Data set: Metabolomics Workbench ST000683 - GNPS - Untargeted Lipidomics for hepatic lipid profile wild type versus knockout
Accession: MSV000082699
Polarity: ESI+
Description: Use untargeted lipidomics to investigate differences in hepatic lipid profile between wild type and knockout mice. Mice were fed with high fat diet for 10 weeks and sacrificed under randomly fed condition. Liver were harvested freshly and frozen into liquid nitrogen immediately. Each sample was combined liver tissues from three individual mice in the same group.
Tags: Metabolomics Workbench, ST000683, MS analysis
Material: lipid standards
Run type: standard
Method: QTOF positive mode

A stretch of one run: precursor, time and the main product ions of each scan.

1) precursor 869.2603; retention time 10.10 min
1. 552.503=2
2. 564.803=28
3. 565.798=7
4. 565.821=3
5. 565.849=2
6. 566.820=1
7. 579.546=1
8. 580.507=1
9. 591.500=1
10. 612.885=17
11. 613.891=10
12. 784.598=2
13. 787.715=1
14. 809.148=3
15. 809.262=2
16. 811.667=2
17. 834.756=2
18. 869.259=100

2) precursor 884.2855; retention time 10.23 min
1. 577.796=1
2. 578.816=2
3. 579.823=21
4. 580.827=19
5. 581.832=7
6. 610.864=1
7. 611.880=12
8. 612.886=10
9. 613.897=4
10. 884.282=100

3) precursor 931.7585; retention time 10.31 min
1. 461.359=3
2. 477.324=1
3. 489.393=3
4. 533.382=1
5. 561.410=1
6. 601.513=3
7. 660.527=6
8. 673.537=3
9. 715.591=1
10. 729.595=4
11. 730.599=1
12. 743.620=4
13. 744.624=8
14. 745.632=5
15. 759.613=3
16. 773.628=19
17. 787.643=1
18. 789.621=10
19. 817.622=2
20. 857.751=1
21. 885.753=12
22. 931.758=100

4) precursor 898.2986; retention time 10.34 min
1. 287.237=4
2. 313.271=4
3. 339.287=3
4. 575.505=9
5. 577.519=55
6. 593.839=12
7. 594.844=14
8. 595.861=12
9. 596.853=8
10. 597.861=3
11. 599.501=18
12. 601.520=10
13. 603.542=3
14. 609.863=7
15. 610.864=7
16. 611.879=5
17. 625.517=21
18. 881.765=17
19. 898.294=100

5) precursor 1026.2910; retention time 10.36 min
1. 207.032=10
2. 266.999=11
3. 281.039=9
4. 281.052=25
5. 282.050=10
6. 297.078=10
7. 341.009=7
8. 341.022=10
9. 355.070=67
10. 356.070=11
11. 371.102=86
12. 372.102=36
13. 429.089=56
14. 430.090=8
15. 445.123=67
16. 503.113=10
17. 853.735=30
18. 908.282=8
19. 924.282=7
20. 925.309=21
21. 925.340=17
22. 1026.293=100

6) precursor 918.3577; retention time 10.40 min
1. 611.928=5
2. 612.883=35
3. 613.889=100
4. 614.897=36
5. 615.519=5
6. 615.893=8
7. 915.422=4
8. 918.348=99

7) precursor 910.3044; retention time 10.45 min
1. 604.830=1
2. 605.840=17
3. 606.845=22
4. 607.853=19
5. 608.859=18
6. 609.865=13
7. 610.873=10
8. 611.881=8
9. 612.882=4
10. 613.892=1
11. 910.303=100

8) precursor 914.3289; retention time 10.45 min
1. 608.859=6
2. 609.867=49
3. 610.873=56
4. 611.879=46
5. 612.886=29
6. 613.892=13
7. 914.326=100

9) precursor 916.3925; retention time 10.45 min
1. 610.873=19
2. 611.877=100
3. 612.884=97
4. 613.890=57
5. 614.894=9

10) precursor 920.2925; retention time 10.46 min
1. 612.880=4
2. 613.893=40
3. 614.896=90
4. 615.899=100
5. 616.899=7

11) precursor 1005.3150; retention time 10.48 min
1. 920.282=18
2. 923.308=100

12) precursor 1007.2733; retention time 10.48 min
1. 653.879=7
2. 921.280=5
3. 922.307=100
4. 923.332=5
5. 925.283=13
6. 925.324=8
7. 963.296=14
8. 963.328=8

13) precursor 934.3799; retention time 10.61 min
1. 577.531=2
2. 603.555=2
3. 612.878=4
4. 613.892=19
5. 614.870=2
6. 628.914=3
7. 629.917=45
8. 630.914=3
9. 821.490=2
10. 827.689=2
11. 857.710=8
12. 874.178=2
13. 899.746=9
14. 899.785=4
15. 917.738=3
16. 917.776=4
17. 934.382=100

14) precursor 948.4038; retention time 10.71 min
1. 611.878=10
2. 612.883=9
3. 613.896=4
4. 642.929=2
5. 643.934=22
6. 644.942=18
7. 645.946=6
8. 931.699=1
9. 948.395=100

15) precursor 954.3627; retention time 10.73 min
1. 605.549=1
2. 615.896=1
3. 622.310=1
4. 623.306=2
5. 627.532=1
6. 634.868=1
7. 655.569=2
8. 665.906=1
9. 665.919=1
10. 681.580=1
11. 846.558=1
12. 847.546=3
13. 877.590=2
14. 889.618=1
15. 907.656=1
16. 937.688=1
17. 937.808=1
18. 937.840=1
19. 954.358=100

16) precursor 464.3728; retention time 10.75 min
1. 74.098=68
2. 149.023=4
3. 301.141=4
4. 341.017=3
5. 343.015=8
6. 404.129=3
7. 429.108=3
8. 447.101=3
9. 447.123=4
10. 464.376=100

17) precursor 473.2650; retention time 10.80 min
1. 59.063=11
2. 219.082=6
3. 301.140=7
4. 413.265=100
5. 414.275=7
6. 415.280=5
7. 473.267=66

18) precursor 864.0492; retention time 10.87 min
1. 59.065=7
2. 563.502=11
3. 564.496=12
4. 579.529=100
5. 579.560=15
6. 580.540=12
7. 591.559=12
8. 592.527=6
9. 593.491=9
10. 721.480=7
11. 762.621=11
12. 800.821=11
13. 803.669=14
14. 828.838=55
15. 845.828=7
16. 846.837=37
17. 846.878=11

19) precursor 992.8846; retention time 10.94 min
1. 102.092=33
2. 144.101=26
3. 397.227=8
4. 579.530=34
5. 580.527=31
6. 580.560=12
7. 680.691=5
8. 871.733=9
9. 871.781=100
10. 872.773=98
11. 873.046=20
12. 874.780=42
13. 889.162=12
14. 932.748=19
15. 932.791=80
16. 933.460=9
17. 950.780=9
18. 957.638=9
19. 974.951=33
20. 974.988=12
21. 975.138=12
22. 975.898=9

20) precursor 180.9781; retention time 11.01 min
1. 54.986=40
2. 57.039=7
3. 61.067=31
4. 62.931=11
5. 65.008=14
6. 81.953=8
7. 85.030=8
8. 98.977=100
9. 107.069=9
10. 117.053=52
11. 117.067=10
12. 121.031=29
13. 121.095=15
14. 121.122=98
15. 121.963=12
16. 122.986=19
17. 123.086=17
18. 139.095=5
19. 139.969=5
20. 140.001=61
21. 152.062=38
22. 164.133=51

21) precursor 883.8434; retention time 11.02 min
1. 580.539=12
2. 581.535=27
3. 582.544=14
4. 594.553=2
5. 595.548=2
6. 596.554=4
7. 607.561=1
8. 608.568=9
9. 609.571=12
10. 610.559=5
11. 610.596=4
12. 871.729=1
13. 871.773=3
14. 883.836=100

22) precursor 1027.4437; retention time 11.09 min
1. 633.926=13
2. 634.932=100
3. 635.936=14
4. 760.016=12

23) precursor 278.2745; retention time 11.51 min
1. 98.975=11
2. 149.023=100
3. 158.012=25
4. 205.086=26

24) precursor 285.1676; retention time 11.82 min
1. 142.084=3
2. 155.031=21
3. 165.005=6
4. 173.041=3
5. 181.013=11
6. 225.025=2
7. 225.063=7
8. 225.153=2
9. 226.994=37
10. 229.105=13
11. 243.128=3
12. 267.169=2
13. 267.197=2
14. 268.109=2
15. 285.167=100
